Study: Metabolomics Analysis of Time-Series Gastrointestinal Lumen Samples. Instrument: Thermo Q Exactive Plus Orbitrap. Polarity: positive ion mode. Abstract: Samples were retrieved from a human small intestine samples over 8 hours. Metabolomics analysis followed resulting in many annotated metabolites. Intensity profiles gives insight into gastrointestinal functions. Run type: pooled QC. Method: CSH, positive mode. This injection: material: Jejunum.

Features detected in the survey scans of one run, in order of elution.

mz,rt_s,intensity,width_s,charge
429.2545,184,4.0e5,4,1
642.5184,184,3.5e5,2,-
784.6876,184,3.3e5,3,-
496.3419,184,3.2e5,4,1
271.2644,184,2.9e5,2,-
524.3733,184,2.2e5,4,-
200.1928,184,1.9e5,11,-
425.2425,184,1.9e5,2,-
620.4892,184,1.8e5,3,-
718.5671,184,1.2e6,3,-
383.2573,184,7.4e5,3,1
236.1687,184,5.1e5,3,-
1085.8414,184,3.6e5,2,1
735.5372,184,1.7e5,2,1
415.2624,184,1.5e5,3,-
552.4053,185,7.8e5,3,1
798.7031,185,2.4e5,3,1
855.5803,185,2.2e5,2,-
369.3528,185,1.7e5,1,-
390.3595,185,1.7e5,3,-
598.4899,185,2.7e5,2,-
511.2850,185,2.7e5,3,1
678.4737,185,1.7e5,2,-
196.1600,185,1.7e5,16,-
554.4648,186,3.9e5,2,1
343.3333,186,2.9e5,19,-
341.3177,186,2.1e5,7,1
430.3334,186,2.7e5,2,-
533.2823,187,6.0e5,2,1
510.4386,187,4.6e5,2,1
509.3849,187,5.4e5,2,1
451.3048,187,4.8e5,3,1
446.3494,187,4.2e5,3,-
474.3809,187,3.5e5,3,-
395.2785,188,3.8e5,3,1
466.4123,188,3.3e5,2,1
430.9155,188,2.8e5,5,-
187.0624,188,2.3e5,7,-
158.9648,188,1.7e5,6,-
510.3578,188,1.6e5,2,-
278.8945,188,1.8e5,6,-
226.9523,189,9.3e5,6,-
356.9107,189,2.6e5,5,-
220.9352,189,2.4e5,5,-
422.3857,189,2.1e5,3,2
352.8992,189,1.7e5,5,-
294.9402,189,1.6e5,5,-
214.0363,189,3.5e5,4,-
362.9279,189,3.1e5,5,-
346.8823,189,1.6e5,4,-
288.9233,190,5.3e5,6,-
429.2418,190,2.1e5,4,-
420.8866,190,1.9e5,5,-
216.9236,190,3.5e5,6,-
435.3232,190,2.0e5,5,-
356.2808,191,7.8e5,2,-
198.1785,191,2.1e5,2,-
167.1550,191,1.8e5,87,-
161.0966,191,1.7e5,2,-
450.3597,191,1.6e5,3,-
465.3789,191,1.5e5,3,-
340.3952,191,9.9e5,2,-
519.3728,191,8.4e5,2,-
139.1235,191,7.6e5,16,-
249.1858,191,6.9e5,2,-
557.2698,191,6.0e5,5,-
265.1810,191,1.7e5,2,-
531.3678,191,1.7e5,2,-
214.1022,191,9.5e5,43,-
561.4202,191,5.7e5,2,-
575.4357,191,4.3e5,2,-
336.2521,191,3.0e5,2,-
496.2972,191,2.9e5,2,-
297.2632,191,1.5e5,4,-
526.4125,192,4.1e5,3,-
496.3421,192,3.1e5,3,-
491.3419,192,2.9e5,2,-
214.1095,192,2.5e5,11,-
483.2650,192,8.7e5,3,1
214.1016,192,8.7e5,61,-
265.2538,192,7.8e5,3,1
236.1686,192,7.5e5,4,-
443.3498,192,7.3e5,3,-
844.5987,192,6.3e5,3,-
460.3455,192,6.2e5,3,-
551.2527,192,5.7e5,4,-
811.5730,192,5.3e5,5,-
881.5691,192,3.6e5,2,-
405.3205,192,3.3e5,3,-
839.6440,192,2.6e5,2,-
418.9156,192,1.8e5,2,-
464.3047,192,1.6e5,3,-
1646.1775,193,8.4e5,2,1
465.3014,193,8.2e5,3,-
506.2722,193,4.8e5,3,-
142.0044,193,3.4e5,23,-
396.3485,193,2.8e5,2,-
198.1775,193,2.7e5,39,-
840.6408,193,1.0e6,2,1
363.2544,193,5.4e5,4,-
1224.8925,193,4.7e5,2,-
393.2917,194,6.5e5,4,-
472.4016,194,4.1e5,2,-
491.2881,194,2.5e5,4,-
558.2732,194,2.5e5,4,-
619.2400,194,2.7e5,2,-
288.9233,195,4.1e5,2,-
450.3595,195,1.9e5,3,-
812.5764,195,1.9e5,5,-
226.9523,195,8.6e5,3,-
343.3333,195,2.8e5,3,-
362.9276,195,2.4e5,2,-
220.9352,195,1.6e5,2,-
458.4223,196,6.4e5,3,1
472.4380,196,4.2e5,2,-
216.9236,196,3.0e5,3,-
158.9648,196,2.2e5,3,-
341.3179,196,1.9e5,2,-
394.3030,196,1.8e5,3,-
359.3284,196,1.6e5,3,-
294.9401,196,1.5e5,2,-
336.2911,196,9.4e5,2,1
310.3117,196,8.9e5,3,1
747.5955,196,8.8e5,2,-
787.5910,196,3.9e5,1,-
196.1809,196,1.8e5,11,-
388.3437,197,7.5e5,6,1
389.1993,197,6.4e5,4,-
453.3204,197,6.0e5,2,1
518.3237,197,4.0e5,3,-
549.3784,197,3.0e5,1,-
725.5325,197,2.3e5,2,-
457.2886,197,1.6e5,2,-
297.2632,197,1.6e5,5,-
585.3786,197,7.3e5,2,1
214.0329,197,6.6e5,16,-
367.2832,197,5.3e5,3,-
570.4026,197,5.1e5,2,1
353.2676,197,4.3e5,3,-
655.4888,197,4.2e5,2,1
607.3605,197,4.1e5,2,1
343.2027,197,3.3e5,3,-
369.3533,197,2.4e5,2,-
580.4235,197,2.2e5,2,-
228.1970,197,1.9e5,6,-
187.0583,197,1.8e5,7,-
302.2468,197,1.7e5,3,-
425.3065,197,1.6e5,2,-
196.0954,197,1.6e5,3,-
631.4677,198,1.2e6,3,1
321.2113,198,1.2e6,3,1
367.2171,198,6.3e5,2,1
379.2834,198,5.8e5,3,1
378.2106,198,5.8e5,2,1
318.2418,198,3.4e5,4,-
496.3420,198,3.2e5,4,1
447.3473,198,3.0e5,4,1
582.3793,198,2.9e5,3,-
218.1523,198,2.8e5,3,-
220.1680,198,2.2e5,3,-
396.2336,198,2.1e5,2,-
604.3605,198,2.1e5,2,-
167.0346,198,2.1e5,5,-
390.2813,198,2.0e5,2,-
283.2645,198,1.9e5,4,-
503.3729,198,1.9e5,2,-
300.2910,198,1.7e5,2,-
614.4121,198,1.7e5,4,-
405.1717,198,1.7e5,3,-
357.3378,198,7.6e5,2,1
320.2574,198,7.2e5,4,1
395.2160,198,6.6e5,3,1
279.3058,198,5.5e5,2,-
402.3958,198,5.2e5,2,1
210.1108,198,4.3e5,3,-
804.4864,198,3.4e5,2,1
125.9868,198,3.1e5,3,-
625.4511,198,2.5e5,3,-
777.5483,198,2.3e5,2,1
687.4219,198,2.3e5,2,-
164.9212,198,1.6e5,3,-
357.1486,198,1.6e5,2,-
196.1599,198,1.6e5,14,-
217.1057,198,1.5e5,3,-
140.0688,199,1.3e6,4,-
236.1687,199,1.0e6,4,-
282.2804,199,6.5e5,5,1
407.3149,199,5.0e5,2,-
511.2971,199,4.8e5,1,-
300.1460,199,4.7e5,16,-
336.2522,199,4.3e5,4,1
393.2374,199,3.2e5,3,-
391.3159,199,2.6e5,7,-
760.5215,199,2.5e5,2,1
200.0746,199,2.4e5,18,-
298.2753,199,2.3e5,8,-
546.3554,199,2.2e5,3,-
494.3625,199,2.1e5,1,-
560.4081,199,2.0e5,2,-
524.3733,199,1.9e5,4,-
